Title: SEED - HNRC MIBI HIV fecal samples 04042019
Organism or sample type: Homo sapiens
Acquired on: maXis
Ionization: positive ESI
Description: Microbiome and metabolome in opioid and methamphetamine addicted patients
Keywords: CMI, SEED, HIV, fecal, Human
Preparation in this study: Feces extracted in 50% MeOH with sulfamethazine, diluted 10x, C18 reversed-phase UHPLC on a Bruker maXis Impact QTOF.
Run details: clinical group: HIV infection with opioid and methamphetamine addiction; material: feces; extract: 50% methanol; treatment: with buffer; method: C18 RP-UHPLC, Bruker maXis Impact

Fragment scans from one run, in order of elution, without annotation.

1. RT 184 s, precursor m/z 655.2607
86.0980 2
136.0777 4
181.0235 2
185.1663 2
236.1086 1
403.1071 2
622.0296 2
635.2796 11
636.2794 4
655.2625 100

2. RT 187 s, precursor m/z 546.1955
86.0971 6
126.0907 5
129.1040 9
201.1241 5
229.1223 4
277.0974 5
385.0879 14
403.0993 100
404.1020 26
405.0978 8
481.2658 49
482.2671 5
497.2288 11
546.1962 4

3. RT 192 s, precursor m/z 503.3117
87.0454 9
89.0611 92
90.0645 5
133.0875 100
134.0916 6
177.1136 23

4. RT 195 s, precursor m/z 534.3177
87.0458 21
89.0612 44
103.0403 100
120.0825 7
129.1045 7
131.0703 13
133.0881 60
134.0900 8
136.0766 7
147.0677 13
163.0990 5
175.0983 9
177.1138 25
191.0931 8
207.1238 9
235.1193 10
481.2664 22
517.2964 7

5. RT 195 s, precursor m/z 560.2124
385.0898 9
403.1006 100
404.1031 25
405.1008 8

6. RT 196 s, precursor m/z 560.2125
126.0934 5
385.0890 12
403.1003 100
404.1032 27
405.0997 7

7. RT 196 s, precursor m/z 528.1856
136.0770 8
138.0936 9
182.0816 8
193.0800 8
217.1119 8
219.0933 4
333.2243 8
343.0795 6
359.2390 11
376.2633 44
377.2675 13
389.0819 12
390.0949 6
403.1010 9
511.1601 11
525.2950 100
526.2979 47
528.1862 71

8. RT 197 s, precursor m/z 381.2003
86.0963 6
126.0944 6
138.0935 9
180.1041 100
181.1085 14
185.0403 8
187.1473 5
235.1234 4
256.1153 64
257.1155 8
258.1080 4

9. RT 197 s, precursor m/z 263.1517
67.0561 4
81.0718 6
87.0932 30
109.0664 24
109.1026 20
121.0132 8
123.0280 15
134.0072 13
136.0776 17
150.0389 71
151.0417 9
164.0728 7
182.0838 100
183.0859 12
195.1883 9
236.1245 93
237.1268 12
238.1228 6

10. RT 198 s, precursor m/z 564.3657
87.0454 5
89.0611 59
131.0720 5
133.0877 100
134.0909 7
177.1143 40
221.1406 8
547.3380 18
548.3416 5

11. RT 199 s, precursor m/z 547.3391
87.0457 10
89.0612 81
90.0648 7
131.0711 5
133.0875 100
134.0912 7
177.1142 30
215.1410 4

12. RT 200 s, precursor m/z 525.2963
84.0817 3
109.1025 5
129.1042 7
136.0769 6
150.0409 6
182.0832 15
193.0825 13
194.0822 4
219.0987 9
229.1577 3
333.2232 8
359.2411 14
360.2404 3
363.1047 4
376.2640 71
377.2694 20
381.1190 11
525.2958 100

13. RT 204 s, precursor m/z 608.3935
87.0456 6
89.0612 65
131.0718 5
133.0879 100
134.0915 9
175.0989 6
177.1149 39
221.1415 9
265.1685 4
591.3658 17
592.3698 5
608.3918 5

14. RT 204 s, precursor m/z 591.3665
87.0451 9
89.0613 73
131.0723 5
133.0876 100
134.0908 9
175.0988 7
177.1154 32

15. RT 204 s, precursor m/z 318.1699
83.0874 51
116.0709 46
129.1051 67
133.0873 97
162.0708 45
189.0450 60
198.0856 59
207.0566 58
226.0781 73
234.0753 50
241.0987 91
255.1153 47
256.0995 47
271.1371 60
283.1071 69
315.6592 100
316.1638 47
318.1685 57

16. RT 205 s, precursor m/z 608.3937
87.0455 10
89.0614 61
90.0648 7
103.0403 5
131.0717 7
133.0880 100
134.0918 8
175.0995 5
177.1150 36
221.1412 8
591.3664 16
592.3704 5
608.3928 5

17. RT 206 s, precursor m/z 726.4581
89.0612 47
101.0612 7
131.0728 6
133.0878 100
134.0913 11
145.0878 12
177.1149 54
178.1204 5
189.1145 10
221.1412 11
233.1422 8
265.1671 5
277.1683 8
709.4288 19
710.4357 10
726.4600 9

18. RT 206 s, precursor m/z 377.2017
86.0988 51
89.0591 17
120.0841 90
133.0905 27
175.0944 16
177.1133 27
185.1672 95
189.0472 19
211.0921 16
261.1357 21
273.1415 27
317.1588 43
331.1750 18
349.1896 77
361.1899 58
374.6996 27
375.1973 21
377.2019 100

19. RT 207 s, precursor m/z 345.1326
119.0516 8
122.0621 9
125.0059 17
133.0549 27
135.0697 42
136.0783 28
142.0327 9
163.0832 10
166.0345 42
167.0397 9
178.1120 11
215.0427 9
229.0601 19
259.0330 8
288.0741 12
302.0884 87
303.0928 9
345.1321 100

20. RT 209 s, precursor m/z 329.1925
73.0310 20
87.0462 17
89.0615 100
102.0671 7
131.0754 10
133.0875 62
134.0895 6
136.0795 6
144.0866 8
166.0909 11
177.1139 16
178.1176 6
199.0949 7
212.0895 8

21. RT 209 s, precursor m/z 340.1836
87.0456 12
89.0635 45
129.1045 17
133.0881 100
134.0955 12
144.0791 11
145.0196 24
164.0737 16
177.1162 37
183.0811 14
189.0463 14
196.0885 12
233.0751 24
251.0830 15
315.6610 22
331.1705 11
337.6752 23
340.1805 51

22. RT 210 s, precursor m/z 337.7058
89.0614 100
133.0875 85
136.0772 26
145.0205 16
148.0788 46
152.0702 15
166.0889 70
174.0761 25
177.1138 26
189.0467 36
194.0851 56
205.0952 17
231.1509 15
233.0734 58
277.1044 31
315.1654 15
315.6656 15
321.1283 19

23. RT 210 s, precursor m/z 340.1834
86.0979 56
89.0625 83
110.0694 50
120.0834 30
129.1010 54
133.0874 36
134.0948 30
136.0773 40
144.0866 33
148.0788 53
157.0991 35
337.6753 43
340.1812 100

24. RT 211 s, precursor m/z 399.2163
84.0829 19
89.0618 50
110.0726 17
129.1040 20
136.0778 30
217.1070 18
233.0757 27
240.1105 17
261.1363 25
271.1565 18
305.1578 26
317.1661 42
349.1913 55
361.1893 88
375.2040 26
393.2166 70
396.7071 24
399.2166 100

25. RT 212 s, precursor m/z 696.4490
87.0459 6
89.0615 50
131.0725 7
133.0883 100
134.0917 8
175.0994 7
177.1154 47
178.1187 5
221.1422 11
265.1690 7
309.1962 5
679.4215 23
680.4246 9
696.4482 15

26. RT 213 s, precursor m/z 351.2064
73.0303 10
80.0561 6
87.0458 8
89.0615 100
102.0685 5
133.0880 67
134.0910 10
177.1159 22
221.1410 4

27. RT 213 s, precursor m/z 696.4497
87.0459 8
89.0616 62
131.0726 8
133.0884 100
134.0918 8
175.0999 7
177.1154 43
178.1184 5
221.1423 9
265.1687 5
309.1962 4
679.4221 18
680.4254 7
696.4485 13

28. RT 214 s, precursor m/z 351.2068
73.0304 18
80.0548 6
87.0458 15
89.0612 100
90.0639 7
102.0693 5
120.0818 5
124.0823 10
129.1022 4
131.0757 4
133.0882 64
134.0903 6
161.0252 4
164.0785 4
177.1138 25
196.1009 7
228.0646 7
331.1765 5

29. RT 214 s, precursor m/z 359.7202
80.0565 7
86.0991 6
89.0616 100
120.0859 6
131.0739 9
133.0885 68
136.0805 5
144.0799 16
145.0211 8
177.1160 25
189.0458 8
221.1409 13
233.0741 16
277.1028 7
287.1513 6
303.1461 5
321.1292 6
331.1785 10

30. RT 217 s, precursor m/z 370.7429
73.0302 19
80.0567 11
87.0458 12
89.0616 100
102.0692 13
124.0830 10
133.0886 63
134.0911 5
177.1154 17
